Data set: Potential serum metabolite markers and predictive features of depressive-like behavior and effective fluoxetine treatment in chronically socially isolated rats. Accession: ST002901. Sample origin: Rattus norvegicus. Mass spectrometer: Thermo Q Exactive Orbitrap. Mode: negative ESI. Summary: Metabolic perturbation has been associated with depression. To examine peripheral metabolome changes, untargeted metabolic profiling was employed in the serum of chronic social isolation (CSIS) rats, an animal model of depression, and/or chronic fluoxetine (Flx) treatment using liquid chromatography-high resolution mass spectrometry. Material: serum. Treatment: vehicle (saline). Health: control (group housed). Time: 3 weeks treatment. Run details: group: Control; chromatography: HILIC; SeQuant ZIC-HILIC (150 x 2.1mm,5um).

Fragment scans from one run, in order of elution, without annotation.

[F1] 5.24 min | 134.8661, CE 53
60.0321 [168]
99.9269 [780]
134.8665 [999]

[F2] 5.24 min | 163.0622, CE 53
51.5821 [756]
52.5816 [733]
66.5413 [739]
125.5130 [999]
156.1444 [972]

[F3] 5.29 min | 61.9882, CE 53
61.9883 [999]

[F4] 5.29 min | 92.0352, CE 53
68.2442 [133]
82.7735 [132]
84.0351 [136]
92.0352 [999]

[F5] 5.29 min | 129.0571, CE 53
51.9923 [297]
56.0142 [277]
84.9439 [999]
85.0298 [458]
101.9662 [342]

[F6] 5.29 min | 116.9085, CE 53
91.9734 [214]
99.9270 [999]
115.0364 [158]

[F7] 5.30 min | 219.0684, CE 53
59.0352 [188]
65.9281 [227]
91.9757 [306]
115.0221 [999]
115.9192 [222]
219.0690 [885]

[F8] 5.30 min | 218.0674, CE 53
64.9989 [472]
89.0252 [521]
91.9754 [999]
128.0366 [675]
218.0703 [927]

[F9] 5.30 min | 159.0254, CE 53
53.2714 [714]
80.1569 [859]
83.3190 [942]
84.1580 [862]
87.2154 [837]
90.4253 [895]
120.3445 [999]
134.1379 [904]

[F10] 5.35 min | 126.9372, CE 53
63.4929 [596]
82.9462 [781]
91.9731 [999]

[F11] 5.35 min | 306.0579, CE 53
61.9884 [999]
72.0924 [87]
79.9579 [126]
123.5242 [97]

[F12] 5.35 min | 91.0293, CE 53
50.4717 [191]
52.9481 [213]
56.3228 [220]
73.8443 [291]
81.2870 [232]
85.4174 [220]
91.0295 [999]

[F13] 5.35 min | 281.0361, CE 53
58.4354 [941]
62.8408 [907]
97.6795 [988]
118.0589 [937]
128.2810 [999]
220.9659 [955]
246.1661 [963]

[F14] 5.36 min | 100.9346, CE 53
88.2662 [580]
93.5898 [578]
100.9347 [999]

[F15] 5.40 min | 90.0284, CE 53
74.5709 [57]
80.2992 [59]
90.0285 [999]

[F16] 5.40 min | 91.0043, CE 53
62.1948 [820]
89.2538 [999]

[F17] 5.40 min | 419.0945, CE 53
87.0095 [999]
87.1122 [401]
116.1432 [400]
135.9431 [422]
147.1673 [374]
206.8004 [407]
251.0411 [403]

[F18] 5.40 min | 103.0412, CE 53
57.0344 [552]
59.0137 [999]
60.0047 [399]
91.9763 [463]
103.0409 [438]

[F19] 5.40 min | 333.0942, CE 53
50.3231 [270]
50.7442 [306]
56.8121 [294]
63.6221 [318]
78.3103 [356]
89.0251 [999]
90.4777 [335]
92.0287 [344]
97.2134 [361]
101.1203 [456]
163.3145 [421]

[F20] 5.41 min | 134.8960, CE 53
68.7692 [103]
70.5220 [108]
78.7807 [109]
84.8363 [98]
94.2693 [126]
95.1424 [145]
99.9268 [365]
114.6688 [114]
115.8099 [142]
134.8962 [999]

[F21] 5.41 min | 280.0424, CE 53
51.4722 [633]
56.2528 [676]
67.3889 [670]
74.7251 [662]
91.4986 [861]
91.9743 [993]
115.3404 [757]
134.1776 [711]
244.0684 [999]

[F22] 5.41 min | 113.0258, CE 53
61.6285 [63]
68.9958 [999]
69.0346 [166]
69.5373 [62]
70.9151 [55]
103.3614 [55]

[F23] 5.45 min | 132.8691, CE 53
80.9777 [170]
91.9727 [227]
91.9774 [219]
132.8693 [999]

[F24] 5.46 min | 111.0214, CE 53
65.0366 [213]
74.0490 [252]
84.0286 [286]
88.9171 [238]
91.9731 [437]
111.0216 [999]

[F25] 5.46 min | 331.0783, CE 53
66.9789 [312]
87.0095 [999]
91.9736 [865]
150.8578 [379]
210.9556 [391]
214.8880 [465]
227.1111 [403]
289.1765 [399]

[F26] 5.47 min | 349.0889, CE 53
66.3851 [673]
66.4803 [785]
77.7380 [848]
88.7446 [822]
89.3562 [844]
91.9745 [999]
99.8455 [783]
101.3773 [837]
105.0208 [845]
112.9444 [828]
138.5210 [832]

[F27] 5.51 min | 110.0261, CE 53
67.2848 [680]
76.6091 [738]
82.0306 [821]
86.2892 [673]
91.9761 [989]
107.5966 [629]
110.0257 [999]

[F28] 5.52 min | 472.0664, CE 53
82.0414 [487]
91.9742 [889]
148.0411 [999]
244.1601 [627]
343.1495 [565]
420.2178 [578]
449.1837 [545]

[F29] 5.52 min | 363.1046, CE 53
94.0223 [895]
151.1129 [846]
269.0477 [999]
272.8279 [857]

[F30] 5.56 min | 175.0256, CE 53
69.0345 [111]
87.0094 [999]
113.0259 [55]

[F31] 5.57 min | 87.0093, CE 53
55.2445 [86]
56.0026 [98]
56.8298 [85]
59.7548 [90]
61.2693 [85]
68.4952 [94]
87.0094 [999]

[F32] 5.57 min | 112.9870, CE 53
67.0192 [59]
68.9959 [999]
69.0347 [144]
86.0968 [53]

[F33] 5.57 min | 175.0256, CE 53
87.0093 [999]
88.0130 [528]
131.9055 [425]
168.9748 [531]

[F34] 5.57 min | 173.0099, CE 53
51.8661 [671]
70.7913 [631]
91.9749 [999]
101.4625 [715]
166.3679 [838]

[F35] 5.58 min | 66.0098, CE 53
66.0098 [999]

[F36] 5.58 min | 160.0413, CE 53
91.9750 [40]
103.8495 [35]
131.0390 [90]
135.0470 [33]
160.0417 [999]

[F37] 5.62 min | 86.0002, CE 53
58.6734 [142]
67.3610 [127]
74.2356 [148]
86.0001 [999]

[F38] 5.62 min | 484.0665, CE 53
59.0192 [217]
91.9761 [185]
159.0334 [644]
160.0416 [999]
203.0233 [196]
239.9978 [398]
424.0894 [230]

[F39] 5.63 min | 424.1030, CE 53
50.9137 [299]
58.9892 [320]
79.9578 [999]
145.9844 [367]
165.8135 [359]
180.0345 [821]
278.8276 [350]

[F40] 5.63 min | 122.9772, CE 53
63.9102 [65]
79.9577 [999]
91.9735 [105]
94.9818 [167]
122.9771 [200]
